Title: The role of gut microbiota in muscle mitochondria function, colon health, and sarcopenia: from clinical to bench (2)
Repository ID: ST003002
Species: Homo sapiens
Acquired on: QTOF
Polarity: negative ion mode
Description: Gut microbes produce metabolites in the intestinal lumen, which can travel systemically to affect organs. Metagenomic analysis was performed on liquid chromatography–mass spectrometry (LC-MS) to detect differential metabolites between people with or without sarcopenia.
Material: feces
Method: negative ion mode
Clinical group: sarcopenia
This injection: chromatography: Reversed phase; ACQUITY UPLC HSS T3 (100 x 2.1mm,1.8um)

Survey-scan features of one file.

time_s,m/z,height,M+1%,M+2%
240,215.129,6.5e2,-,-
240,238.074,8.6e2,-,-
240,241.049,8.5e2,-,-
240,214.030,7.4e2,-,-
240,320.906,6.5e2,-,-
240,386.155,6.4e2,-,-
240,111.075,5.1e2,-,-
240,314.060,5.0e2,-,-
240,276.020,4.2e2,-,-
241,203.129,8.7e2,-,-
241,347.150,8.6e2,-,-
241,136.077,7.4e2,-,-
241,305.150,6.7e2,-,-
241,410.145,3.5e2,-,-
241,165.913,2.7e2,-,-
241,256.821,2.6e2,-,-
241,203.886,3.8e2,-,-
241,99.926,3.4e2,-,-
241,237.114,3.2e2,-,-
242,392.098,8.9e2,-,-
242,193.051,4.9e2,-,-
242,198.907,3.9e2,-,-
242,219.798,3.8e2,-,-
242,365.080,3.0e2,-,-
242,137.025,6.4e2,-,-
242,243.898,4.3e2,-,-
243,361.129,4.8e2,-,-
243,275.149,2.8e2,-,-
243,389.123,4.4e2,-,-
243,414.117,2.9e2,-,-
244,240.051,1.0e3,-,-
244,406.112,5.1e2,-,-
244,203.045,3.8e2,-,-
244,443.108,3.6e2,-,-
244,319.109,3.3e2,-,-
244,236.056,1.1e3,-,-
244,265.046,1.0e3,-,-
244,190.051,9.9e2,-,-
244,127.870,9.7e2,-,-
244,405.109,8.6e2,-,-
